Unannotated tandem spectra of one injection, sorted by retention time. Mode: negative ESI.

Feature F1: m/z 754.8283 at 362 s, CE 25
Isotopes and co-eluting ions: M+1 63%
88.075:0.43
278.916:0.93
414.894:1.00
418.139:0.47
474.446:0.55
569.673:0.46
698.411:0.51

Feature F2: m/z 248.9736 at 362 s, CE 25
112.985:1.00
180.912:0.10
180.924:0.06
248.974:0.82

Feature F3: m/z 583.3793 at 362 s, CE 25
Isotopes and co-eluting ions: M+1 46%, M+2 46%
154.888:0.21
174.957:1.00
214.265:0.66
242.944:0.66
261.160:0.25
472.148:0.25
550.883:0.24

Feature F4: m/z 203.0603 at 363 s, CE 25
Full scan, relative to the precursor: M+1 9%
114.938:0.06
118.966:0.08
157.000:0.04
161.013:1.00
203.060:0.20

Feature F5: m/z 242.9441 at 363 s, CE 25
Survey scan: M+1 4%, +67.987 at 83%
146.961:0.29
174.956:1.00

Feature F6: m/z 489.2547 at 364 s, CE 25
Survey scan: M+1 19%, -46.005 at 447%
138.115:0.16
148.957:0.37
174.956:0.17
214.752:0.30
216.944:1.00
284.931:0.75
359.156:0.74
427.221:0.37
443.251:0.49

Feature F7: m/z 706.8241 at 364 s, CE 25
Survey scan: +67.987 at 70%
112.985:0.34
171.149:0.24
174.956:0.40
304.916:1.00
434.874:0.94

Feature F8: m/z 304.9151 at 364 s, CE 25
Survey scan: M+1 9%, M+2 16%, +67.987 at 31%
146.961:0.18
174.956:1.00

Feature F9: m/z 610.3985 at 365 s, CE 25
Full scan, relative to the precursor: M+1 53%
80.531:0.55
91.254:0.56
96.500:0.55
289.718:0.58
338.881:1.00

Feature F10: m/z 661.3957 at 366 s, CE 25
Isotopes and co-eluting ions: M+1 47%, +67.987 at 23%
112.985:1.00
214.259:0.40
362.008:0.19
395.078:0.22
431.872:0.22

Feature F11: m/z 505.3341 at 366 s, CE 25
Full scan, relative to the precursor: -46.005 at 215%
126.973:0.15
164.927:0.36
174.957:0.30
215.756:0.23
216.944:0.24
232.916:0.25
300.834:0.16
329.194:0.14
387.950:0.13
459.331:1.00

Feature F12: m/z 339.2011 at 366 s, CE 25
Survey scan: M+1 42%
112.985:0.05
134.977:0.08
203.005:0.05
203.937:0.07
213.923:0.10
270.890:0.06
339.201:1.00

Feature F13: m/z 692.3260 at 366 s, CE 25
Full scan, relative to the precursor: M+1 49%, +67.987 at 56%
112.985:0.47
145.959:0.27
284.933:0.79
306.176:0.28
444.175:0.25
623.325:0.27
647.329:0.36
692.323:1.00

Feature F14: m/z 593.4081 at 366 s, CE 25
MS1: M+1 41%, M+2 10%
112.353:0.46
215.297:0.94
235.611:0.49
266.985:0.47
310.261:0.57
321.906:1.00

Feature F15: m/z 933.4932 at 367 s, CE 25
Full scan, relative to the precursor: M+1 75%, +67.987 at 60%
112.985:0.20
117.154:0.14
283.243:0.27
301.947:0.16
327.233:1.00
659.262:0.16
865.502:0.38

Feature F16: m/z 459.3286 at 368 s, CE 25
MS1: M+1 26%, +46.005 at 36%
156.856:0.04
174.956:0.05
214.121:0.08
254.922:0.05
369.257:0.03
459.329:1.00

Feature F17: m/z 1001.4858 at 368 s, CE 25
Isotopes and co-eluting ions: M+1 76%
177.906:0.38
327.236:0.80
602.617:0.42
663.950:0.46
865.508:1.00

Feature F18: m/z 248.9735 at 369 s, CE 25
112.985:1.00
180.912:0.11
180.923:0.06
248.974:0.58

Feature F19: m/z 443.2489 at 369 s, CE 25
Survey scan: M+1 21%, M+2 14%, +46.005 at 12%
100.020:0.05
102.956:0.19
112.985:0.10
200.203:0.05
213.885:0.11
359.155:1.00
427.217:0.54
443.249:0.14

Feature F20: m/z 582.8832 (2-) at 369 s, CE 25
81.681:0.06
84.740:0.04
89.777:0.04
103.362:0.05
139.313:0.05
174.956:0.80
195.064:0.05
237.349:0.05
242.944:1.00
310.871:0.09
310.932:0.34
378.862:0.09
378.920:0.14
393.806:0.06
443.795:0.06
446.847:0.08
1076.785:0.05

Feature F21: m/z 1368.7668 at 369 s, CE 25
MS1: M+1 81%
76.737:0.55
83.609:0.54
112.519:0.56
160.250:0.59
209.956:0.58
216.022:0.63
290.089:1.00

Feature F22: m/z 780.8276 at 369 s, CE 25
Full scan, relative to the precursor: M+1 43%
112.985:0.24
119.877:0.17
150.083:0.17
174.956:0.18
255.232:0.17
304.914:1.00
372.906:0.21
416.194:0.17
524.233:0.19
524.333:0.18
692.889:0.20
695.425:0.18

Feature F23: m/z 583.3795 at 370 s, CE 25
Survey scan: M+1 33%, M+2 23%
112.985:0.19
174.956:1.00
242.945:0.72
492.500:0.17

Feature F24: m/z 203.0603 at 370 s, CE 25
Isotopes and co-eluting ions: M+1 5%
114.938:0.07
118.966:0.10
156.999:0.07
158.997:0.05
161.013:1.00
203.060:0.23

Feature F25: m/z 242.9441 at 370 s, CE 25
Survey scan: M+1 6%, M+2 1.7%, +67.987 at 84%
146.961:0.27
174.956:1.00

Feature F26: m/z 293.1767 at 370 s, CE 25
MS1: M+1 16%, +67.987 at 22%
89.024:0.22
101.022:0.05
156.999:0.08
157.012:0.30
174.956:0.08
178.950:0.06
220.148:0.16
221.155:0.72
224.938:0.27
236.106:1.00
250.921:0.12
293.180:0.60

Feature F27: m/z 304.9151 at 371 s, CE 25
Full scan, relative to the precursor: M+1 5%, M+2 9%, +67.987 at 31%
146.961:0.17
174.956:1.00

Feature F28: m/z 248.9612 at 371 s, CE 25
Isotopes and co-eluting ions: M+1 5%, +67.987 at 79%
112.985:1.00
180.912:0.10
180.923:0.05

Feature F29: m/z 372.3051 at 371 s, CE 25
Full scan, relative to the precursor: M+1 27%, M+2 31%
174.956:1.00
235.928:0.13
304.915:0.53

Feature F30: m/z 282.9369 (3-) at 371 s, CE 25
78.958:0.08
98.802:0.09
105.182:0.09
108.936:0.08
146.961:1.00
152.979:0.25
161.611:0.10
174.957:0.11
178.279:0.09
210.537:0.09
214.949:0.23
215.789:0.19
215.811:0.10
491.187:0.10
682.234:0.09

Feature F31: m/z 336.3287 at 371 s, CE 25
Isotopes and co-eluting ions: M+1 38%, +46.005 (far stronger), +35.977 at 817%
132.979:0.16
146.938:0.03
156.931:0.02
200.967:0.17
206.973:0.10
213.975:0.05
213.998:0.04
243.879:0.03
261.891:0.07
268.952:0.04
289.883:0.02
301.902:0.05
336.329:1.00

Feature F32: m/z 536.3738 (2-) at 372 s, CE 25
76.217:0.11
112.985:0.26
174.957:0.10
180.973:0.11
248.960:0.11
316.888:0.11
339.328:1.00
369.019:0.11
400.854:0.11
536.375:0.66
628.786:0.11

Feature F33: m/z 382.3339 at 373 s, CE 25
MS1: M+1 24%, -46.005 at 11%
80.066:0.46
91.881:0.49
158.192:0.51
178.949:1.00
230.116:0.44
246.922:0.93
382.337:0.58

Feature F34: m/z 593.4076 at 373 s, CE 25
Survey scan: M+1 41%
76.116:0.40
82.703:0.45
92.617:0.42
136.696:0.44
215.085:1.00
467.279:0.50

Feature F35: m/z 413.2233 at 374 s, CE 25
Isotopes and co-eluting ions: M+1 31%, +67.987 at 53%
185.199:0.01
208.961:0.02
214.030:0.03
276.917:0.04
283.265:0.02
374.310:0.01
381.203:0.02
383.214:0.06
385.228:0.06
413.224:1.00

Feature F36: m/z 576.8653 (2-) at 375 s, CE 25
174.956:0.14
304.915:1.00
372.906:0.13

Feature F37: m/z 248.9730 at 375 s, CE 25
112.985:1.00
180.912:0.09
180.924:0.04
248.974:0.46

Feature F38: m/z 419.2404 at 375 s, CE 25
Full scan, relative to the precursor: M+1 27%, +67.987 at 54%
112.985:0.70
174.956:0.25
216.160:0.08
283.265:0.61
288.934:0.08
304.916:0.13
341.706:0.07
351.253:1.00
375.174:0.09
419.241:0.83

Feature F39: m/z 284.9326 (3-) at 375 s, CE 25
148.957:1.00
172.464:0.05
174.956:0.12
216.946:0.24
216.966:0.08
422.741:0.06

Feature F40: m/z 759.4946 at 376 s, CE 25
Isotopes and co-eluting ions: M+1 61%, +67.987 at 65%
81.922:0.07
112.985:1.00
206.845:0.09
216.988:0.12
413.227:0.08
631.484:0.10

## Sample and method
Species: Homo sapiens
Instrument: ABI Sciex 6600 TripleTOF
Study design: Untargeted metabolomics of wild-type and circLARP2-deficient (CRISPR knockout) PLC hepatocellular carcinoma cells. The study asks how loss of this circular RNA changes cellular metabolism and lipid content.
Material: Cultured cells
Genotype: circLARP2 knockout
Strain: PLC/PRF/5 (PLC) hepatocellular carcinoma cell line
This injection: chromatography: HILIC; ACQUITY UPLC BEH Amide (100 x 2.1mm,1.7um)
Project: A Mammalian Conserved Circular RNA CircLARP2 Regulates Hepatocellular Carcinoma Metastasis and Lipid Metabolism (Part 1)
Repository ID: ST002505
